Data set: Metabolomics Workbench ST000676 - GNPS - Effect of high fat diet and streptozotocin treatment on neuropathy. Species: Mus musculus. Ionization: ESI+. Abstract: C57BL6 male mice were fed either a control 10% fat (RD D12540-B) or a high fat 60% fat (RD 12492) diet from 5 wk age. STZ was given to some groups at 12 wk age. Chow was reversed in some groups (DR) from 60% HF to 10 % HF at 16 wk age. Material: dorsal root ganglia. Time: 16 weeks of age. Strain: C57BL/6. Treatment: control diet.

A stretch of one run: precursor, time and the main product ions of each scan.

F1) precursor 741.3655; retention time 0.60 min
(327.168, 1), (366.114, 3), (414.212, 100), (415.222, 13), (416.217, 28), (425.139, 4), (426.143, 4), (427.138, 8), (453.184, 1), (741.367, 28)

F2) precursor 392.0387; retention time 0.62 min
(88.112, 3), (109.099, 1), (113.062, 2), (149.021, 26), (150.024, 9), (279.160, 2), (292.171, 3), (292.228, 2), (308.197, 16), (309.073, 5), (318.298, 5), (318.316, 5), (374.278, 4), (375.065, 4), (375.247, 25), (376.259, 100)

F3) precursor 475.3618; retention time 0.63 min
(59.063, 5), (83.091, 1), (88.114, 3), (89.118, 1), (99.092, 1), (100.114, 6), (119.084, 2), (292.207, 2), (293.195, 2), (302.181, 2), (358.242, 1), (376.260, 51), (376.306, 1), (377.262, 1), (393.029, 1), (399.250, 1), (415.204, 4), (415.237, 1), (416.213, 3), (458.220, 1), (473.860, 1), (475.362, 100)

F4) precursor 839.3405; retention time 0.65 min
(88.112, 1), (376.259, 1), (425.133, 30), (453.167, 100), (463.363, 34), (464.367, 39), (839.344, 20)

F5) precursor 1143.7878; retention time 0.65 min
(376.259, 63), (393.285, 100), (751.509, 29), (768.536, 96), (1143.783, 41)

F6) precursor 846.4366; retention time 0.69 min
(119.086, 10), (135.080, 2), (281.136, 4), (397.198, 1), (415.211, 100), (432.237, 57), (460.410, 7), (661.608, 11), (829.477, 1), (846.444, 44)

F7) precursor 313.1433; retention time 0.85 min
(65.041, 2), (69.074, 4), (91.055, 83), (121.030, 15), (123.078, 2), (149.024, 100), (149.061, 19), (205.084, 34), (213.112, 3), (226.220, 4), (237.193, 3), (239.076, 8), (240.175, 3), (249.181, 4), (253.160, 8), (263.212, 3), (278.229, 7), (295.170, 4), (295.236, 5), (295.273, 3), (296.229, 10), (313.145, 70)

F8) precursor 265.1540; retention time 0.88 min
(67.054, 2), (81.068, 2), (85.066, 2), (107.086, 3), (121.027, 6), (143.102, 2), (149.022, 55), (149.059, 7), (183.159, 3), (187.148, 2), (191.070, 2), (205.084, 6), (205.112, 3), (209.113, 2), (219.132, 4), (220.184, 4), (223.985, 1), (229.187, 10), (247.172, 3), (247.205, 17), (247.252, 2), (265.158, 100)

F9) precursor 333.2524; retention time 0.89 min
(57.072, 2), (135.118, 3), (136.120, 3), (150.063, 3), (154.124, 3), (166.117, 2), (192.184, 8), (196.174, 2), (208.024, 2), (213.065, 3), (219.164, 3), (224.065, 6), (249.194, 2), (250.178, 2), (259.177, 3), (277.190, 14), (282.043, 2), (298.250, 2), (315.190, 2), (315.210, 2), (316.135, 2), (333.254, 100)

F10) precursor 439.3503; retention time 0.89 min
(58.070, 4), (140.142, 11), (209.153, 1), (263.729, 5), (300.278, 100), (300.778, 5), (321.272, 10), (347.293, 8), (348.285, 4), (348.296, 2), (357.145, 6), (373.317, 2), (439.353, 16)

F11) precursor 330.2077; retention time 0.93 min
(91.055, 74), (95.084, 2), (121.030, 4), (149.023, 100), (163.120, 2), (175.151, 2), (191.108, 7), (205.085, 41), (217.196, 2), (239.066, 13), (253.214, 5), (263.197, 3), (272.258, 11), (281.204, 12), (295.225, 10), (300.777, 5), (312.253, 5), (313.142, 100), (313.184, 4), (313.237, 13), (313.265, 6), (330.211, 16)

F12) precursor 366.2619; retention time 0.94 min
(88.074, 2), (88.113, 100), (199.068, 1), (199.179, 3), (279.091, 2), (279.104, 2), (283.166, 2), (325.171, 3), (331.233, 1), (349.266, 3), (366.264, 39)

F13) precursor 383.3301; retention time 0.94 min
(59.061, 1), (81.070, 1), (121.102, 1), (135.081, 1), (140.151, 1), (145.105, 1), (149.064, 1), (157.104, 1), (164.019, 1), (243.169, 1), (270.204, 1), (301.142, 15), (383.329, 100)

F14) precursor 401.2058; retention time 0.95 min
(59.063, 54), (88.112, 5), (89.116, 3), (137.093, 2), (240.140, 3), (319.115, 3), (319.137, 2), (333.242, 2), (341.095, 14), (383.280, 3), (383.327, 2), (383.339, 3), (401.206, 100)

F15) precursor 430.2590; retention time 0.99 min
(88.075, 4), (88.113, 100), (102.126, 5), (115.076, 15), (123.121, 3), (215.115, 3), (269.253, 5), (333.315, 7), (335.263, 9), (372.181, 9), (395.281, 11), (413.227, 30), (413.286, 15), (413.320, 4), (421.757, 12)

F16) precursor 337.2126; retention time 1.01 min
(59.063, 84), (99.093, 2), (144.056, 1), (159.080, 1), (161.090, 2), (175.120, 1), (216.949, 1), (219.083, 4), (277.150, 5), (279.087, 1), (279.096, 7), (319.179, 2), (319.206, 3), (337.210, 100)

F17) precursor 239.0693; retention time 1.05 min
(77.041, 13), (84.086, 11), (88.116, 9), (105.035, 100), (127.048, 5), (154.088, 6), (163.074, 65), (163.085, 25), (163.144, 25), (179.136, 20), (197.103, 69), (221.190, 78), (223.128, 22), (224.125, 15)

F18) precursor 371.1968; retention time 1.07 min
(59.063, 84), (81.072, 2), (123.119, 2), (127.095, 1), (129.053, 4), (137.126, 1), (176.144, 3), (178.126, 6), (178.159, 14), (191.168, 2), (234.180, 6), (234.189, 1), (259.198, 3), (268.262, 64), (268.303, 2), (270.229, 3), (275.272, 16), (353.295, 2), (354.254, 7), (354.349, 2), (371.195, 100)

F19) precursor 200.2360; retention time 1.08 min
(54.989, 5), (57.073, 2), (71.088, 3), (71.953, 3), (88.081, 1), (97.069, 1), (98.976, 100), (102.091, 1), (106.073, 1), (140.002, 25), (158.996, 10), (159.033, 13), (183.102, 1), (200.237, 65)

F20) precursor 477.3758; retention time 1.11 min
(59.064, 1), (60.085, 1), (88.115, 1), (101.067, 1), (102.128, 19), (121.064, 1), (314.183, 1), (365.151, 2), (376.252, 4), (403.112, 3), (417.203, 1), (442.330, 3), (459.323, 4), (460.284, 4), (477.379, 100)

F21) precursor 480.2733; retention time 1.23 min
(121.067, 1), (121.097, 1), (135.114, 1), (219.210, 1), (237.224, 1), (247.198, 2), (308.292, 13), (337.271, 4), (339.254, 100), (379.152, 3), (408.745, 2), (408.764, 1), (471.818, 7), (471.842, 1), (480.277, 57)

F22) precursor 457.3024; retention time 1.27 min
(59.063, 17), (59.088, 1), (88.114, 3), (123.118, 1), (180.980, 1), (230.250, 2), (399.241, 4), (399.260, 1), (422.262, 1), (423.224, 2), (440.265, 8), (457.306, 100)

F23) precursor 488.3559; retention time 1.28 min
(59.064, 2), (89.058, 4), (89.115, 2), (121.066, 3), (133.083, 3), (151.109, 2), (163.108, 3), (165.087, 9), (233.187, 4), (277.215, 7), (359.207, 34), (387.297, 3), (391.328, 5), (391.344, 10), (391.363, 2), (408.379, 5), (411.168, 4), (429.223, 11), (471.274, 4), (471.315, 15), (471.342, 34), (488.354, 100)

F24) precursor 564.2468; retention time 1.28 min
(119.086, 9), (184.073, 2), (279.116, 4), (279.130, 5), (284.230, 5), (367.195, 5), (413.186, 9), (443.827, 4), (461.199, 1), (503.190, 37), (521.201, 7), (521.225, 3), (523.233, 4), (547.261, 5), (547.285, 4), (547.330, 3), (564.245, 100)

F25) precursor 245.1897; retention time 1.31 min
(77.042, 3), (79.057, 3), (91.056, 9), (102.967, 5), (103.052, 3), (107.050, 38), (121.070, 7), (123.114, 5), (132.061, 3), (133.064, 29), (135.079, 52), (141.069, 3), (143.992, 8), (146.076, 3), (147.080, 26), (149.096, 14), (161.097, 26), (175.107, 8), (175.121, 6), (189.129, 22), (203.141, 9), (245.189, 100)

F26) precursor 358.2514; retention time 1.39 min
(115.039, 8), (165.053, 12), (193.120, 12), (197.077, 7), (207.140, 6), (221.119, 9), (249.188, 7), (253.147, 19), (256.968, 43), (256.989, 9), (274.965, 7), (281.201, 9), (281.211, 32), (285.218, 8), (285.239, 12), (309.204, 84), (323.294, 15), (341.093, 100), (341.234, 15), (341.299, 13), (341.361, 8), (358.251, 47)

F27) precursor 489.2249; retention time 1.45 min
(59.063, 3), (83.051, 1), (89.059, 2), (105.069, 18), (111.047, 1), (119.053, 4), (211.061, 1), (241.076, 4), (357.289, 11), (369.177, 5), (392.342, 14), (409.363, 6), (409.377, 3), (429.114, 13), (489.224, 100)

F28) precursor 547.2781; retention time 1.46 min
(59.062, 8), (89.059, 2), (121.064, 2), (165.097, 2), (166.096, 2), (184.071, 15), (185.076, 5), (221.131, 2), (247.202, 6), (248.211, 2), (265.158, 2), (291.229, 2), (291.245, 2), (292.237, 7), (316.180, 2), (318.253, 2), (336.272, 5), (403.240, 3), (404.229, 11), (529.372, 4), (530.378, 47), (547.279, 100)

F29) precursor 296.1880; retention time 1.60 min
(121.029, 3), (149.023, 100), (205.084, 18), (279.158, 24)

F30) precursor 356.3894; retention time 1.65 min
(59.064, 1), (88.111, 3), (121.101, 2), (149.130, 2), (177.160, 1), (178.127, 1), (189.130, 1), (198.226, 2), (214.211, 1), (216.227, 3), (216.248, 1), (253.146, 3), (267.270, 2), (281.244, 2), (321.229, 3), (321.275, 6), (321.310, 2), (338.293, 3), (339.207, 3), (339.245, 1), (339.294, 14), (356.388, 100)

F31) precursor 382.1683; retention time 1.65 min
(59.055, 1), (59.062, 2), (60.084, 2), (102.124, 13), (103.141, 4), (104.066, 6), (109.102, 2), (146.994, 2), (207.023, 6), (242.161, 2), (267.234, 5), (291.197, 3), (341.172, 5), (347.282, 9), (347.300, 3), (364.317, 3), (365.239, 4), (365.288, 19), (365.315, 7), (382.168, 100)

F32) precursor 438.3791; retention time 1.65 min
(127.151, 2), (133.087, 2), (133.094, 1), (239.154, 10), (261.046, 5), (277.202, 9), (326.308, 3), (337.221, 3), (377.129, 4), (378.131, 22), (379.236, 3), (403.318, 1), (420.365, 3), (421.358, 59), (438.374, 100)

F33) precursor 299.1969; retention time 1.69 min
(96.951, 6), (107.084, 6), (124.112, 2), (130.938, 14), (139.098, 2), (152.031, 4), (166.166, 3), (180.175, 5), (187.000, 23), (194.184, 7), (198.117, 2), (240.220, 2), (241.127, 3), (243.057, 5), (243.069, 10), (264.239, 2), (264.261, 7), (264.281, 8), (281.259, 8), (282.244, 6), (282.276, 7), (299.195, 100)

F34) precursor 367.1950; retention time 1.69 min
(59.060, 1), (88.075, 1), (88.112, 26), (89.077, 1), (89.117, 9), (133.031, 2), (145.029, 1), (149.019, 1), (152.011, 1), (153.017, 1), (191.036, 1), (205.048, 1), (215.145, 1), (217.125, 1), (231.065, 1), (253.207, 1), (279.163, 1), (322.318, 4), (331.306, 1), (349.298, 1), (350.303, 1), (367.194, 100)

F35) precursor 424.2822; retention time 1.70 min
(55.060, 1), (57.070, 1), (71.083, 1), (71.089, 1), (85.032, 2), (88.112, 3), (89.062, 4), (97.101, 4), (98.986, 2), (111.111, 2), (123.119, 2), (133.085, 5), (155.009, 31), (177.114, 3), (195.126, 2), (239.148, 23), (253.254, 9), (407.256, 100), (407.334, 29), (407.365, 2), (424.283, 44)

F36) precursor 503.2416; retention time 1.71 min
(59.067, 5), (105.069, 20), (119.085, 24), (120.969, 7), (133.062, 10), (164.010, 19), (225.189, 3), (249.110, 9), (293.099, 5), (339.288, 24), (340.293, 45), (340.315, 5), (383.146, 4), (383.187, 6), (397.154, 16), (406.347, 4), (459.246, 13), (460.249, 56), (460.274, 6), (486.324, 7), (501.713, 9), (503.247, 100)

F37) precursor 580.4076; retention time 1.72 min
(104.107, 2), (184.072, 14), (301.139, 16), (302.143, 13), (459.209, 1), (477.186, 2), (504.346, 4), (504.364, 1), (518.258, 2), (520.235, 4), (522.354, 100), (563.410, 2), (580.409, 24)

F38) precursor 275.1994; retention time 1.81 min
(93.034, 5), (98.972, 2), (98.979, 1), (107.046, 1), (111.113, 2), (113.958, 1), (121.029, 48), (121.068, 3), (135.078, 7), (135.115, 1), (149.060, 78), (149.095, 1), (163.112, 2), (173.096, 1), (177.091, 3), (203.106, 3), (215.149, 2), (217.158, 2), (217.167, 2), (257.184, 2), (257.267, 3), (275.201, 100)

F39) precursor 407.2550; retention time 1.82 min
(57.071, 10), (59.062, 6), (81.076, 8), (83.083, 5), (87.058, 7), (129.103, 12), (133.083, 7), (149.022, 14), (155.009, 39), (235.246, 9), (253.251, 17), (298.081, 10), (325.215, 19), (333.279, 6), (347.185, 100), (347.218, 7), (349.193, 9), (349.222, 13), (349.303, 9), (372.249, 9), (389.295, 9), (390.306, 9)

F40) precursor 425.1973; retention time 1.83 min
(59.065, 2), (89.061, 3), (133.084, 2), (134.086, 2), (155.010, 9), (155.026, 1), (156.014, 4), (239.144, 2), (239.157, 4), (240.155, 3), (253.250, 2), (254.256, 1), (254.265, 2), (322.315, 6), (365.177, 4), (365.201, 2), (407.257, 6), (407.320, 3), (407.340, 2), (408.261, 39), (408.339, 35), (425.198, 100)

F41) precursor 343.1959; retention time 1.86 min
(59.060, 2), (71.957, 1), (105.001, 1), (110.976, 1), (111.980, 1), (139.002, 1), (163.075, 3), (175.040, 1), (175.077, 1), (193.049, 2), (205.045, 1), (240.229, 1), (242.120, 1), (282.278, 31), (301.125, 1), (301.146, 4), (301.174, 2), (302.144, 21), (326.162, 2), (326.282, 2), (326.304, 10), (343.193, 100)

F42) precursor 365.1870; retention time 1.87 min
(59.061, 3), (81.072, 3), (107.045, 5), (121.066, 2), (135.086, 3), (141.068, 3), (149.019, 6), (149.031, 1), (149.057, 3), (149.126, 3), (163.111, 3), (177.125, 3), (179.095, 2), (201.128, 2), (243.166, 3), (243.176, 6), (282.150, 1), (305.223, 10), (305.249, 19), (320.286, 1), (320.299, 4), (365.186, 100)

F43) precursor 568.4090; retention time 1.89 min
(104.106, 2), (184.073, 13), (492.343, 6), (510.354, 100), (568.407, 17)

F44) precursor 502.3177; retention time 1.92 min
(88.108, 2), (104.103, 2), (133.101, 21), (147.085, 2), (149.097, 7), (153.091, 2), (163.999, 2), (171.101, 9), (189.111, 11), (195.002, 2), (333.161, 5), (337.189, 5), (337.211, 8), (339.290, 17), (361.272, 9), (379.275, 5), (441.232, 24), (443.257, 29), (459.244, 100), (467.346, 3), (485.284, 77), (485.363, 2)

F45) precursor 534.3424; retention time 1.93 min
(104.107, 2), (105.070, 1), (105.111, 1), (119.087, 3), (146.982, 1), (263.129, 1), (328.287, 1), (329.295, 2), (383.190, 1), (393.297, 1), (397.178, 1), (397.200, 1), (473.272, 1), (474.261, 6), (475.211, 1), (475.266, 30), (517.257, 14), (534.341, 100)

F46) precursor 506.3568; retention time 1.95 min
(104.107, 2), (124.998, 1), (181.031, 1), (184.070, 1), (228.267, 59), (240.098, 3), (279.100, 1), (365.305, 14), (488.314, 1), (504.726, 1), (506.358, 100)

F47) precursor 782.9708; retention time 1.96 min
(184.077, 7), (473.263, 8), (492.352, 6), (510.356, 100), (529.318, 3), (529.354, 9), (532.333, 38), (548.295, 6), (782.979, 98)

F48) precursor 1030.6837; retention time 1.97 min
(104.108, 1), (492.345, 1), (510.354, 5), (511.348, 1), (524.389, 1), (532.324, 1), (532.350, 2), (548.308, 1), (549.321, 1), (775.998, 1), (1019.624, 1), (1019.650, 1), (1019.717, 9), (1020.691, 1), (1020.721, 2), (1030.679, 100)

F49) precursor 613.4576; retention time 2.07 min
(59.063, 1), (104.107, 8), (175.115, 1), (301.138, 3), (335.127, 17), (335.249, 1), (510.358, 1), (511.356, 3), (512.361, 2), (532.328, 1), (532.352, 1), (551.300, 1), (613.453, 100)

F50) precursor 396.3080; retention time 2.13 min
(118.125, 4), (119.083, 5), (121.103, 7), (131.087, 7), (147.117, 6), (157.100, 8), (161.136, 6), (175.150, 8), (185.130, 6), (195.122, 5), (203.182, 14), (259.237, 6), (269.222, 27), (287.238, 49), (305.241, 8), (310.310, 6), (350.343, 6), (353.363, 9), (355.208, 5), (361.275, 19), (379.287, 100), (396.309, 52)

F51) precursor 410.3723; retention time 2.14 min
(58.890, 1), (59.063, 27), (59.083, 1), (86.101, 1), (88.112, 4), (115.084, 2), (132.139, 9), (196.124, 1), (352.315, 3), (369.205, 7), (375.276, 1), (392.241, 4), (392.315, 1), (392.382, 5), (393.256, 1), (393.270, 2), (393.308, 9), (393.329, 2), (393.376, 3), (410.375, 100)

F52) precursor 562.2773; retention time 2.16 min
(136.932, 1), (161.967, 2), (235.996, 1), (283.275, 1), (284.286, 1), (284.302, 2), (284.336, 3), (379.249, 1), (441.208, 83), (442.204, 3), (459.204, 4), (459.219, 1), (501.162, 2), (501.188, 1), (502.262, 100), (503.254, 4), (503.289, 1), (562.284, 44)

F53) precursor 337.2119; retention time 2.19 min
(59.063, 100), (117.071, 2), (149.063, 2), (193.202, 1), (201.048, 1), (279.088, 7), (281.206, 4), (296.200, 8), (319.271, 7), (337.214, 64)

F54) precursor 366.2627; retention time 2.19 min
(88.076, 2), (88.113, 100), (135.078, 1), (279.085, 2), (321.296, 2), (366.262, 38)

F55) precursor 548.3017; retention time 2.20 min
(104.108, 2), (119.085, 17), (133.066, 4), (184.078, 1), (237.161, 1), (243.101, 2), (263.126, 7), (270.318, 3), (277.106, 1), (279.106, 1), (307.117, 3), (397.200, 9), (411.181, 5), (489.239, 8), (529.597, 2), (531.270, 100), (548.306, 73)

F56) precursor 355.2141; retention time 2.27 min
(98.972, 1), (263.229, 3), (295.194, 100), (296.202, 3), (313.200, 1), (313.211, 2), (338.318, 2), (355.214, 16)

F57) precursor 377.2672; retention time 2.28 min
(195.128, 1), (217.055, 3), (235.060, 2), (256.965, 10), (261.040, 2), (261.053, 1), (293.152, 2), (295.194, 100), (313.206, 3), (317.162, 1), (317.185, 10), (335.188, 2), (336.220, 17), (377.269, 96)

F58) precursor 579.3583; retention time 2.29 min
(300.188, 1), (301.140, 100), (301.210, 12), (579.355, 12)

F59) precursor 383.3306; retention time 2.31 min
(59.063, 2), (81.071, 2), (107.048, 2), (135.082, 6), (135.119, 2), (157.101, 2), (163.112, 2), (189.115, 1), (205.151, 2), (205.168, 2), (217.159, 1), (261.188, 2), (261.202, 2), (271.146, 2), (282.278, 2), (301.137, 41), (301.212, 12), (323.234, 2), (323.313, 4), (327.203, 2), (365.331, 2), (383.329, 100)

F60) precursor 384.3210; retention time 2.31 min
(59.065, 100), (81.070, 12), (88.114, 9), (97.099, 6), (104.988, 10), (163.142, 46), (205.161, 5), (302.135, 46), (302.154, 67), (324.316, 12), (328.207, 18), (331.313, 45), (343.133, 18), (348.204, 12), (349.307, 74), (352.288, 25), (366.279, 28), (366.379, 50), (367.202, 19), (367.309, 13), (367.339, 31)
